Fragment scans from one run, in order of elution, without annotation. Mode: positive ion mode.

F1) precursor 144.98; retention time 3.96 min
80.51 | 2%
102.58 | 3%
110.94 | 2%
121.54 | 2%
121.97 | 100%
122.02 | 6%
122.97 | 4%
123.97 | 5%
131.96 | 45%
144.98 | 33%

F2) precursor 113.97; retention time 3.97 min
90.95 | 43%
92.95 | 2%
100.94 | 15%
108.96 | 7%
110.52 | 1%
113.96 | 100%

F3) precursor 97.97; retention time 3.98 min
78.00 | 24%
78.49 | 7%
86.97 | 7%
87.00 | 100%
87.53 | 9%
88.55 | 6%
89.51 | 6%
95.51 | 11%
96.01 | 45%
97.97 | 12%

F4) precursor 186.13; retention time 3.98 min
89.04 | 21%
117.98 | 36%
127.09 | 35%
143.96 | 14%
145.11 | 33%
146.11 | 22%
163.11 | 100%
181.12 | 25%
181.95 | 27%
186.12 | 28%

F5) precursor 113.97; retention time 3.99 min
81.35 | 1%
90.95 | 35%
91.00 | 1%
91.95 | 3%
99.51 | 1%
100.94 | 17%
102.01 | 1%
108.96 | 4%
112.02 | 2%
113.96 | 100%

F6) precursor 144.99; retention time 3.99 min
84.96 | 3%
91.05 | 3%
105.93 | 3%
121.97 | 100%
125.02 | 4%
131.96 | 53%
132.95 | 3%
133.96 | 5%
134.03 | 3%
144.98 | 47%

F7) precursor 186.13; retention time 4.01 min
114.97 | 10%
116.97 | 8%
127.09 | 17%
127.98 | 12%
145.11 | 28%
145.93 | 12%
161.97 | 8%
163.12 | 100%
181.12 | 10%
186.13 | 14%

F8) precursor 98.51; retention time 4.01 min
74.95 | 3%
78.00 | 20%
83.00 | 5%
87.00 | 100%
87.51 | 7%
87.96 | 3%
88.01 | 3%
90.00 | 3%
96.01 | 28%
98.51 | 43%

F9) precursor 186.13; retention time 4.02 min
75.03 | 10%
99.06 | 9%
128.10 | 8%
128.95 | 11%
143.96 | 9%
145.11 | 43%
145.93 | 15%
163.12 | 100%
163.97 | 9%
186.12 | 8%

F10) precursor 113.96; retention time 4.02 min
82.95 | 2%
89.29 | 1%
90.95 | 55%
91.95 | 1%
92.81 | 1%
100.94 | 27%
108.96 | 3%
113.96 | 100%

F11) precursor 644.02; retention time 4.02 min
194.93 | 7%
290.49 | 14%
318.37 | 7%
323.22 | 7%
492.26 | 7%
511.64 | 8%
512.97 | 7%
582.01 | 7%
608.76 | 8%
644.02 | 100%

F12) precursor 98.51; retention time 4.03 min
78.00 | 11%
78.50 | 4%
83.00 | 7%
87.00 | 100%
87.50 | 7%
88.01 | 3%
89.51 | 6%
96.01 | 25%
96.53 | 4%
98.51 | 25%

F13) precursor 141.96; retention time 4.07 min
97.97 | 100%
110.52 | 5%
113.96 | 37%
114.97 | 6%
115.98 | 5%
118.94 | 5%
121.55 | 4%
127.97 | 5%
131.98 | 8%
141.96 | 19%

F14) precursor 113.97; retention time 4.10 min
90.00 | 2%
90.95 | 50%
91.95 | 2%
100.94 | 27%
101.94 | 2%
103.01 | 1%
108.96 | 3%
113.96 | 100%

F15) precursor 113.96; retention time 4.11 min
88.95 | 2%
90.00 | 2%
90.95 | 49%
91.95 | 1%
100.94 | 30%
108.96 | 6%
113.96 | 100%
114.02 | 2%

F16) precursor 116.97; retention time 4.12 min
74.94 | 100%
75.02 | 32%
82.77 | 40%
87.00 | 37%
91.96 | 32%
92.95 | 95%
93.50 | 39%
101.52 | 30%
104.51 | 35%
117.07 | 39%

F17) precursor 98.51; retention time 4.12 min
77.98 | 8%
78.00 | 31%
78.50 | 8%
87.00 | 100%
87.50 | 13%
88.01 | 20%
95.01 | 10%
96.01 | 21%
97.01 | 15%
98.51 | 23%

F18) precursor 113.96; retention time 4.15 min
90.95 | 66%
91.95 | 5%
100.01 | 1%
100.94 | 25%
101.51 | 1%
102.01 | 1%
103.51 | 2%
108.96 | 1%
113.96 | 100%
114.09 | 1%

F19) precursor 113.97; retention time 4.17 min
88.43 | 1%
89.96 | 1%
90.95 | 40%
91.95 | 2%
100.94 | 23%
101.94 | 1%
102.01 | 1%
108.96 | 4%
113.96 | 100%
114.13 | 1%

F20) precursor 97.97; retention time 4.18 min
78.00 | 37%
86.01 | 18%
87.00 | 100%
87.15 | 5%
89.50 | 14%
96.01 | 26%

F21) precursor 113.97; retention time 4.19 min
85.61 | 1%
90.95 | 44%
100.94 | 20%
108.96 | 4%
113.96 | 100%

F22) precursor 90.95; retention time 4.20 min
78.00 | 13%
78.50 | 63%
84.99 | 8%
87.00 | 100%
87.51 | 52%
88.00 | 57%
88.02 | 9%
88.57 | 10%
90.95 | 8%
91.05 | 7%

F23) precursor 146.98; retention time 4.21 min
79.00 | 3%
104.70 | 3%
121.97 | 5%
123.96 | 100%
124.01 | 3%
124.96 | 3%
128.95 | 4%
133.96 | 31%
141.07 | 4%
146.98 | 20%

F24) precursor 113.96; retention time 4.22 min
90.95 | 33%
91.00 | 1%
91.95 | 2%
100.94 | 20%
101.51 | 1%
101.95 | 1%
103.51 | 2%
108.96 | 5%
113.96 | 100%
114.09 | 1%

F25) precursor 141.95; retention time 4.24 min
88.02 | 5%
97.97 | 100%
113.96 | 62%
115.98 | 8%
118.94 | 6%
118.96 | 4%
131.97 | 8%
132.97 | 6%
136.95 | 6%
141.96 | 18%

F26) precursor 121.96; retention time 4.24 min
81.94 | 8%
90.95 | 16%
99.95 | 45%
100.94 | 6%
109.95 | 6%
111.97 | 13%
113.96 | 100%
115.94 | 11%
117.96 | 7%
121.96 | 13%

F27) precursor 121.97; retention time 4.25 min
89.94 | 4%
90.95 | 14%
99.95 | 44%
100.94 | 4%
109.94 | 6%
111.97 | 11%
113.96 | 100%
115.94 | 12%
117.96 | 8%
121.97 | 33%

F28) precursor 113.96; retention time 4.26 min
90.95 | 51%
91.95 | 1%
100.94 | 18%
102.01 | 2%
108.01 | 1%
108.96 | 3%
110.51 | 1%
113.96 | 100%

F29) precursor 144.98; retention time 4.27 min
117.98 | 5%
121.97 | 100%
131.96 | 43%
133.96 | 2%
144.98 | 51%
145.03 | 3%

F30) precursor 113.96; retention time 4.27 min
90.95 | 56%
97.10 | 1%
99.01 | 2%
100.94 | 24%
108.96 | 4%
110.52 | 2%
113.96 | 100%
113.99 | 2%
114.09 | 3%

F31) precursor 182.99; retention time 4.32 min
97.97 | 87%
113.96 | 36%
115.98 | 11%
117.98 | 6%
131.98 | 6%
141.96 | 100%
142.96 | 8%
159.97 | 74%
160.98 | 4%
177.98 | 4%

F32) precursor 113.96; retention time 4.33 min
90.95 | 48%
92.58 | 1%
99.00 | 2%
100.94 | 32%
101.51 | 1%
101.94 | 1%
102.51 | 1%
108.51 | 1%
108.96 | 3%
113.96 | 100%

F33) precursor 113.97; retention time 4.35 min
88.95 | 2%
90.95 | 49%
91.00 | 2%
91.95 | 2%
92.95 | 2%
100.94 | 52%
102.51 | 3%
103.01 | 2%
108.96 | 3%
113.96 | 100%

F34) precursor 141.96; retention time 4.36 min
97.97 | 100%
113.96 | 44%
115.98 | 9%
118.94 | 13%
126.97 | 3%
128.06 | 4%
128.94 | 3%
131.96 | 5%
131.97 | 13%
141.96 | 29%

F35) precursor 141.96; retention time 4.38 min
88.93 | 8%
97.97 | 100%
113.96 | 42%
115.98 | 11%
116.97 | 6%
117.94 | 6%
118.94 | 14%
131.97 | 23%
141.96 | 18%
142.12 | 8%

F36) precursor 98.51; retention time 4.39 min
78.00 | 29%
83.00 | 24%
86.01 | 22%
87.00 | 100%
87.51 | 13%
88.00 | 11%
90.95 | 27%
96.01 | 73%
97.01 | 22%
98.51 | 47%

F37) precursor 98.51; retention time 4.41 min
78.00 | 34%
86.00 | 5%
87.00 | 100%
89.50 | 7%
90.94 | 5%
95.99 | 6%
96.01 | 10%
96.51 | 6%
97.01 | 5%
98.51 | 37%

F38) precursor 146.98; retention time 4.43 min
90.91 | 3%
121.96 | 4%
122.97 | 6%
123.89 | 3%
123.96 | 100%
124.01 | 3%
124.64 | 3%
133.96 | 63%
144.00 | 5%
146.98 | 34%

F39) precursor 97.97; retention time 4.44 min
78.00 | 18%
78.50 | 6%
87.00 | 100%
87.50 | 15%
90.98 | 7%
93.11 | 8%
96.01 | 29%
97.97 | 7%

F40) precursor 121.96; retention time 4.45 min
80.98 | 3%
81.94 | 3%
90.95 | 13%
97.95 | 7%
99.95 | 34%
109.94 | 15%
111.97 | 8%
113.96 | 100%
115.94 | 12%
121.97 | 12%

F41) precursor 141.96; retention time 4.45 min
78.00 | 5%
90.95 | 5%
97.97 | 100%
113.96 | 56%
115.98 | 19%
118.94 | 25%
128.06 | 5%
136.96 | 6%
141.92 | 4%
141.96 | 13%

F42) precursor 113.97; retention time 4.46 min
88.95 | 1%
89.96 | 2%
90.95 | 45%
91.95 | 1%
100.94 | 26%
101.51 | 1%
108.96 | 7%
110.51 | 1%
113.96 | 100%
114.09 | 2%

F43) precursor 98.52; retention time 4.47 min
78.00 | 14%
83.00 | 11%
86.00 | 3%
87.00 | 100%
87.50 | 9%
87.60 | 4%
88.00 | 8%
89.51 | 5%
96.01 | 48%
98.51 | 57%

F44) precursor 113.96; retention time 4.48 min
80.99 | 1%
82.71 | 1%
90.92 | 1%
90.95 | 43%
100.94 | 25%
102.01 | 1%
102.51 | 1%
102.95 | 1%
108.96 | 5%
113.96 | 100%

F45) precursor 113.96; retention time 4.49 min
90.95 | 50%
91.95 | 2%
96.01 | 1%
97.92 | 1%
100.94 | 21%
101.51 | 1%
103.51 | 2%
108.96 | 4%
109.96 | 1%
113.96 | 100%

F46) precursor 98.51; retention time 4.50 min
78.00 | 35%
81.96 | 11%
83.00 | 10%
87.00 | 100%
87.51 | 8%
89.51 | 11%
90.96 | 7%
95.99 | 8%
96.01 | 31%
98.51 | 43%

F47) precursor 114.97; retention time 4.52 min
74.94 | 5%
90.95 | 100%
100.90 | 3%
100.94 | 60%
101.82 | 3%
101.95 | 3%
102.51 | 3%
102.94 | 2%
109.51 | 4%
114.97 | 14%

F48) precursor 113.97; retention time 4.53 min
90.95 | 45%
91.95 | 2%
100.94 | 15%
101.94 | 1%
108.96 | 6%
113.96 | 100%

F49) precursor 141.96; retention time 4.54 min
74.95 | 7%
97.97 | 100%
98.97 | 6%
109.97 | 4%
113.96 | 59%
115.98 | 17%
128.97 | 5%
131.97 | 5%
141.96 | 15%
142.10 | 5%

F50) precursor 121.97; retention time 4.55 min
90.95 | 16%
99.95 | 35%
100.94 | 5%
109.95 | 9%
111.97 | 9%
113.96 | 100%
115.94 | 14%
117.96 | 6%
121.97 | 30%
122.07 | 6%

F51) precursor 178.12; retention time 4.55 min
113.96 | 6%
118.08 | 7%
119.05 | 11%
128.98 | 6%
130.96 | 6%
149.94 | 5%
159.96 | 11%
175.05 | 6%
177.98 | 6%
178.12 | 100%

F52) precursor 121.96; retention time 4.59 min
88.95 | 3%
90.95 | 13%
97.95 | 3%
99.92 | 4%
99.95 | 63%
109.94 | 7%
111.97 | 5%
113.96 | 100%
117.95 | 4%
121.97 | 18%

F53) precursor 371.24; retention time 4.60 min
184.35 | 17%
184.98 | 13%
194.94 | 13%
297.48 | 12%
317.50 | 12%
345.85 | 12%
346.27 | 13%
348.50 | 56%
356.85 | 15%
371.24 | 100%

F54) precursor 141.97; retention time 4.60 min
97.97 | 100%
98.97 | 7%
113.96 | 52%
114.97 | 6%
115.98 | 19%
118.94 | 9%
130.96 | 5%
131.98 | 10%
139.00 | 6%
141.96 | 15%

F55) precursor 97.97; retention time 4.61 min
78.00 | 29%
78.50 | 8%
83.00 | 13%
86.01 | 26%
87.00 | 100%
87.51 | 8%
88.51 | 5%
89.51 | 6%
96.01 | 52%
97.97 | 23%

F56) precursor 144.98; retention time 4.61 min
121.97 | 100%
131.96 | 36%
132.97 | 4%
144.98 | 19%

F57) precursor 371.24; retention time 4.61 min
283.69 | 17%
292.11 | 11%
311.91 | 12%
328.47 | 11%
339.50 | 23%
345.30 | 16%
348.50 | 100%
357.51 | 30%
358.02 | 11%
371.24 | 69%

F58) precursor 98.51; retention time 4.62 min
74.95 | 4%
78.00 | 14%
83.00 | 6%
87.00 | 100%
87.51 | 7%
88.00 | 6%
90.94 | 5%
96.01 | 34%
96.51 | 6%
98.51 | 50%

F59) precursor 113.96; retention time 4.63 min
81.84 | 1%
90.95 | 54%
91.00 | 2%
91.95 | 2%
100.94 | 19%
101.94 | 1%
104.51 | 1%
108.96 | 4%
113.96 | 100%

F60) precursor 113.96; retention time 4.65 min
87.01 | 1%
90.95 | 51%
91.00 | 2%
91.95 | 3%
97.97 | 1%
100.94 | 24%
103.51 | 2%
113.96 | 100%
114.09 | 1%

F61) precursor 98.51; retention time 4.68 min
78.00 | 31%
83.00 | 8%
87.00 | 100%
87.50 | 8%
88.00 | 6%
90.95 | 9%
96.01 | 42%
96.51 | 7%
97.01 | 16%
98.51 | 96%

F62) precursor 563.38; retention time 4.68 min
117.09 | 4%
134.96 | 4%
159.32 | 4%
163.02 | 4%
175.91 | 4%
275.42 | 4%
277.99 | 5%
279.94 | 5%
339.14 | 7%
563.38 | 100%

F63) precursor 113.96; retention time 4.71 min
90.95 | 39%
91.00 | 1%
100.94 | 19%
102.51 | 2%
108.96 | 3%
110.51 | 1%
113.96 | 100%

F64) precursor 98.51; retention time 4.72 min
78.00 | 21%
79.00 | 6%
86.01 | 5%
87.00 | 100%
87.50 | 24%
88.00 | 16%
90.95 | 15%
96.01 | 8%
97.00 | 7%
98.51 | 53%

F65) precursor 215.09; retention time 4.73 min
131.93 | 100%
133.93 | 46%
138.94 | 11%
143.99 | 11%
149.94 | 65%
150.94 | 12%
151.94 | 31%
172.96 | 28%
174.94 | 14%
215.09 | 26%

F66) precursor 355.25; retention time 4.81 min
83.90 | 12%
95.09 | 8%
192.95 | 9%
199.00 | 8%
219.48 | 8%
284.84 | 9%
288.08 | 9%
331.86 | 14%
333.11 | 8%
355.25 | 100%

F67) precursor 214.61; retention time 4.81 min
90.90 | 11%
131.93 | 100%
133.92 | 13%
140.55 | 9%
149.94 | 20%
162.09 | 16%
172.96 | 13%
180.10 | 12%
190.97 | 11%
212.11 | 10%

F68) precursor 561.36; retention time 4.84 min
107.06 | 8%
327.87 | 11%
387.91 | 10%
475.98 | 8%
498.33 | 11%
498.76 | 10%
517.98 | 8%
520.99 | 10%
558.41 | 9%
561.36 | 100%

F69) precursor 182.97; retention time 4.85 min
97.97 | 45%
98.97 | 3%
113.96 | 28%
128.95 | 4%
131.97 | 6%
141.96 | 100%
142.96 | 6%
159.97 | 77%
160.97 | 6%
177.98 | 6%

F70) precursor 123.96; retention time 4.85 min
90.95 | 14%
99.95 | 38%
100.94 | 14%
113.96 | 100%
114.96 | 14%
115.94 | 8%
117.96 | 8%
123.97 | 10%
124.04 | 7%
124.09 | 7%

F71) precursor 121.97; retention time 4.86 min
90.95 | 13%
97.96 | 4%
99.95 | 59%
100.95 | 7%
109.95 | 9%
111.97 | 5%
113.96 | 100%
115.97 | 4%
117.96 | 7%
121.97 | 19%

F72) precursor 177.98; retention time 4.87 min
113.96 | 5%
119.05 | 14%
131.00 | 7%
134.96 | 8%
135.93 | 16%
137.93 | 5%
158.96 | 8%
166.98 | 10%
174.51 | 7%
178.12 | 100%

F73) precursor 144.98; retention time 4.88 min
121.97 | 100%
122.97 | 3%
123.96 | 3%
131.96 | 46%
144.98 | 56%

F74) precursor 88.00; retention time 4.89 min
77.00 | 34%
77.51 | 20%
78.00 | 100%
82.49 | 14%
83.00 | 31%
86.00 | 32%
86.14 | 12%
86.19 | 9%
86.50 | 10%

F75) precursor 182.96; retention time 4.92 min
97.97 | 53%
113.96 | 23%
115.98 | 3%
131.97 | 7%
141.96 | 100%
142.96 | 4%
155.97 | 2%
156.98 | 2%
159.97 | 67%
177.98 | 4%

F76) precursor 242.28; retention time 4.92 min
97.95 | 9%
98.98 | 9%
112.96 | 7%
128.95 | 7%
136.04 | 7%
160.97 | 20%
175.01 | 8%
202.90 | 7%
212.62 | 11%
242.28 | 100%

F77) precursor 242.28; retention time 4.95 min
84.96 | 6%
129.96 | 7%
137.96 | 6%
159.97 | 12%
176.96 | 10%
177.98 | 7%
199.96 | 10%
242.16 | 6%
242.28 | 100%
242.50 | 6%

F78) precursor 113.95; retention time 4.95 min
90.95 | 45%
91.95 | 2%
93.07 | 1%
93.51 | 2%
100.94 | 23%
102.51 | 2%
103.51 | 1%
108.96 | 4%
110.10 | 2%
113.96 | 100%

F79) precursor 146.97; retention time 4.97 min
102.95 | 3%
106.00 | 3%
118.09 | 3%
120.98 | 4%
121.96 | 5%
123.96 | 100%
124.01 | 2%
133.96 | 43%
134.02 | 3%
146.98 | 16%

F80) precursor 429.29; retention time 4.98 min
133.97 | 13%
213.06 | 11%
267.09 | 9%
277.87 | 10%
322.83 | 9%
341.96 | 11%
365.18 | 12%
385.16 | 12%
408.82 | 9%
429.28 | 100%

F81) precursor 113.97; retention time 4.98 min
89.96 | 1%
90.00 | 2%
90.95 | 48%
94.52 | 1%
99.01 | 1%
100.94 | 31%
101.94 | 2%
108.96 | 3%
113.96 | 100%

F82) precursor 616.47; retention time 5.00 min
227.93 | 81%
245.94 | 100%
247.93 | 86%
267.94 | 72%
290.93 | 67%
331.95 | 71%
351.96 | 75%
393.97 | 77%
413.97 | 86%
540.00 | 71%

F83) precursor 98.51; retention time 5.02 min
78.00 | 10%
81.92 | 6%
86.96 | 9%
87.00 | 100%
87.51 | 26%
89.51 | 7%
90.95 | 15%
93.00 | 8%
96.01 | 23%
98.51 | 54%

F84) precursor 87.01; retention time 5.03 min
78.00 | 13%
87.00 | 100%
87.05 | 3%

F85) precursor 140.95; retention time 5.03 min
97.97 | 100%
97.99 | 7%
98.97 | 8%
107.94 | 7%
113.96 | 64%
115.98 | 16%
118.94 | 31%
131.97 | 18%
134.01 | 11%
140.95 | 20%

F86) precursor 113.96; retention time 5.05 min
90.95 | 70%
91.95 | 2%
98.51 | 1%
100.94 | 44%
101.94 | 3%
113.96 | 100%

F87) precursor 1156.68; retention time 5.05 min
212.17 | 16%
214.08 | 18%
338.21 | 27%
356.22 | 18%
410.20 | 15%
444.25 | 15%
556.34 | 23%
601.35 | 28%
669.42 | 21%
1156.69 | 100%

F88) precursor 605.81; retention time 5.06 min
86.10 | 20%
114.04 | 12%
165.16 | 11%
184.17 | 18%
212.16 | 16%
283.02 | 11%
369.17 | 12%
562.87 | 11%
576.11 | 13%
605.81 | 100%

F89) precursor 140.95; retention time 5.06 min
79.06 | 5%
90.95 | 11%
97.97 | 100%
113.96 | 44%
115.98 | 9%
117.99 | 6%
118.94 | 6%
126.97 | 5%
128.93 | 6%
131.97 | 13%

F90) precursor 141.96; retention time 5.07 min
97.97 | 100%
98.97 | 5%
113.96 | 47%
114.97 | 5%
115.98 | 19%
118.94 | 6%
126.97 | 6%
128.94 | 7%
131.97 | 16%
141.96 | 40%

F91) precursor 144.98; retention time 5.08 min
121.97 | 100%
122.97 | 3%
131.96 | 49%
144.98 | 49%

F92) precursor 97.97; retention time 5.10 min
74.95 | 5%
78.00 | 11%
79.00 | 6%
84.00 | 5%
86.01 | 5%
87.00 | 100%
87.51 | 6%
88.01 | 6%
89.51 | 5%
96.01 | 27%

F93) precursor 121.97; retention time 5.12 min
90.95 | 7%
98.94 | 6%
99.95 | 63%
100.94 | 15%
109.94 | 11%
111.97 | 13%
113.96 | 100%
115.94 | 9%
119.52 | 7%
121.97 | 38%

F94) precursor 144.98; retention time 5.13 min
121.97 | 100%
123.96 | 3%
131.96 | 48%
144.98 | 34%

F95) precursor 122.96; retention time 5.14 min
90.95 | 14%
98.94 | 2%
99.95 | 56%
100.94 | 11%
109.94 | 11%
113.96 | 100%
114.97 | 7%
115.94 | 4%
117.96 | 4%
122.96 | 29%

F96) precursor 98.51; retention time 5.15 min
78.00 | 37%
78.50 | 9%
81.94 | 8%
87.00 | 100%
87.51 | 22%
89.51 | 16%
95.52 | 11%
96.01 | 37%
97.00 | 13%
98.51 | 75%

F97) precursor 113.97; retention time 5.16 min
89.96 | 2%
90.92 | 2%
90.95 | 55%
91.00 | 2%
91.95 | 2%
100.94 | 28%
108.96 | 3%
109.06 | 2%
113.63 | 2%
113.96 | 100%

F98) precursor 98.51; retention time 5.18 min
78.00 | 22%
82.99 | 6%
87.00 | 100%
87.50 | 8%
88.00 | 4%
89.51 | 14%
93.00 | 4%
96.01 | 24%
98.51 | 25%

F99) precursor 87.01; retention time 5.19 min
77.00 | 7%
78.00 | 9%
82.00 | 7%
84.02 | 5%
87.00 | 100%

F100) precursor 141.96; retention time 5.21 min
97.97 | 100%
98.97 | 8%
100.93 | 7%
113.96 | 54%
114.96 | 9%
115.96 | 7%
118.94 | 12%
131.98 | 23%
136.96 | 7%
141.96 | 9%

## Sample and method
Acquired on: maXis
Study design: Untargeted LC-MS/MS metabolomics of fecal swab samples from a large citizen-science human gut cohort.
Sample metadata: run type: blank
Dataset: AmericanGut3K dataset
Accession: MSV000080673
